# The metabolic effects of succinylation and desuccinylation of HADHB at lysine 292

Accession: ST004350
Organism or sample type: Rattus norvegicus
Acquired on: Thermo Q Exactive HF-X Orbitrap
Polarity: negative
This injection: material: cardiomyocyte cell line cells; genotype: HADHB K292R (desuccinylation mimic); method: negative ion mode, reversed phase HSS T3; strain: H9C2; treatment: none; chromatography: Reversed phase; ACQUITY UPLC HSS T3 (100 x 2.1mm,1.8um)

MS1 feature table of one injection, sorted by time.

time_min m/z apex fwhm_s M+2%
2.01 282.4554 7.9e5 17 -
2.01 420.0642 6.8e5 7 -
2.01 318.0283 6.6e5 8 -
2.01 579.1515 5.7e5 5 -
2.01 165.0311 5.6e5 15 -
2.01 647.9294 5.1e5 14 -
2.01 216.0872 4.7e5 10 -
2.01 159.8929 4.6e5 10 -
2.01 314.9789 4.6e5 9 -
2.01 153.0546 4.4e5 11 -
2.02 146.0808 5.7e6 8 -
2.02 459.1956 2.3e6 6 -
2.02 396.0210 2.0e6 8 -
2.02 334.0203 1.0e6 9 -
2.02 281.0992 8.2e5 7 -
2.02 358.0645 7.9e5 11 -
2.02 108.0193 5.1e5 22 -
2.02 282.2514 5.1e5 24 -
2.03 177.0398 7.6e5 73 -
2.05 136.0505 7.8e5 22 -
2.05 140.0452 4.7e5 6 -
2.06 223.0184 3.5e6 28 -
2.06 282.9557 1.3e6 20 -
2.06 198.9746 7.5e5 23 -
2.06 143.0203 6.2e5 19 -
2.06 210.9092 5.1e5 20 -
2.06 100.0394 4.5e5 8 -
2.06 301.9433 4.2e5 6 -
2.07 208.9300 8.8e5 25 -
2.07 141.0909 5.2e5 24 -
2.07 111.0440 4.6e5 7 -
2.07 174.9457 4.5e5 22 -
2.07 138.1336 4.3e5 6 -
2.07 559.9020 4.2e5 5 -
2.08 92.0105 5.5e5 5 -
2.10 91.0287 4.4e5 9 -
2.10 109.0282 4.2e5 8 -
2.11 376.0476 6.2e5 3 -
2.11 266.0876 4.8e5 17 -
2.11 180.0581 4.5e5 7 -
2.12 119.0379 6.9e5 8 -
2.12 150.8855 5.5e5 11 -
2.12 211.1329 4.9e5 26 -
2.13 356.6431 1.3e6 5 -
2.13 119.9458 7.7e5 28 -
2.13 132.0478 7.7e5 10 -
2.13 282.0461 5.9e5 17 -
2.13 186.8645 4.8e5 7 -
2.15 714.2963 2.0e6 5 -
2.15 390.1330 1.5e6 10 -
2.15 180.0153 1.4e6 7 -
2.15 576.9136 8.8e5 6 -
2.15 324.0296 7.7e5 10 -
2.15 112.9981 6.5e5 63 -
2.15 234.9751 4.5e5 12 -
2.16 282.9666 1.3e6 16 -
2.16 410.0737 8.2e5 9 -
2.16 348.0736 7.0e5 11 -
2.16 199.0968 5.0e5 7 -
2.16 160.0605 4.7e5 9 -
2.16 146.9647 4.2e5 4 -
2.17 155.0454 1.1e6 10 -
2.17 96.9771 1.0e6 3 -
2.17 107.0241 9.8e5 34 -
2.17 99.0189 8.4e5 13 -
2.17 187.0607 7.4e5 24 -
2.17 82.0287 7.2e5 25 -
2.17 449.2055 7.0e5 4 -
2.17 110.0348 6.7e5 36 -
2.17 563.2953 5.7e5 4 -
2.17 169.0609 5.3e5 7 -
2.17 156.8940 4.8e5 22 -
2.18 372.1187 1.1e6 11 -
2.18 115.0582 7.5e5 7 -
2.18 217.0284 5.7e5 4 -
2.18 158.1257 5.1e5 17 -
2.20 197.0487 2.3e6 16 -
2.20 386.0319 2.0e6 8 -
2.20 143.0341 2.0e6 304 -
2.20 438.2089 1.2e6 4 -
2.20 265.0658 9.7e5 6 -
2.20 164.1231 9.2e5 6 -
2.20 326.0272 8.7e5 9 -
2.20 320.1270 8.6e5 8 -
2.20 243.0833 6.7e5 4 -
2.20 382.0749 6.5e5 5 -
2.20 201.0762 6.2e5 23 -
2.20 410.5628 5.5e5 9 -
2.21 497.1726 1.9e6 4 -
2.21 176.0377 1.7e6 11 -
2.21 227.1399 1.2e6 9 -
2.21 289.1105 1.2e6 8 -
2.21 448.0313 8.7e5 8 -
2.21 297.2425 8.2e5 48 -
2.21 516.1891 7.9e5 5 -
2.21 344.0472 7.5e5 4 -
2.21 327.0661 7.4e5 7 -
2.21 224.1082 7.3e5 7 -
2.21 768.0145 7.2e5 5 -
2.21 426.0528 7.1e5 9 -
